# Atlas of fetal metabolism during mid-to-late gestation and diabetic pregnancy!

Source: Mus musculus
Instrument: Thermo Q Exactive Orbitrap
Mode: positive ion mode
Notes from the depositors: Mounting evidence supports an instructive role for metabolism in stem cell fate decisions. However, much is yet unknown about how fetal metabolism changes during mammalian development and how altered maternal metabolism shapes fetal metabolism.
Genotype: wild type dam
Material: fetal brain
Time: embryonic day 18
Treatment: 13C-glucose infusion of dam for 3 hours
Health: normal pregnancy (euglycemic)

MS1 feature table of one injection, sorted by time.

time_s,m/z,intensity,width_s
798,164.0076,1.6e4,82
798,370.2315,8.0e3,117
798,92.0707,6.9e3,188
798,244.9320,6.8e3,51
798,198.9423,6.6e3,153
798,244.0321,6.0e3,80
798,299.2563,5.2e3,41
802,164.0660,1.9e5,433
802,291.0669,1.6e4,280
802,354.0218,6.6e3,27
802,216.1222,6.4e3,199
802,322.9081,6.0e3,27
805,252.1618,2.9e4,24
805,212.0803,2.4e4,301
805,218.9831,1.6e4,235
805,217.9488,1.6e4,273
805,290.0329,1.3e4,294
805,180.0857,6.5e3,278
805,214.1790,6.4e3,188
805,113.0707,6.4e3,308
805,112.0503,6.0e3,230
805,154.0855,5.8e3,199
809,451.1169,6.2e4,21
809,122.0059,4.6e4,307
809,203.0056,3.0e4,238
809,473.0990,2.8e4,17
809,189.1230,1.4e4,28
809,242.9981,1.2e4,239
809,189.1215,8.8e3,20
809,211.1684,7.7e3,263
809,185.9895,6.3e3,55
809,278.2099,6.1e3,27
809,274.2722,5.9e3,91
809,218.8943,5.5e3,24
809,391.9583,5.4e3,34
812,211.1157,3.1e4,27
812,189.1044,2.1e4,27
812,189.1602,2.0e4,24
812,223.9532,1.9e4,171
812,201.9718,1.6e4,194
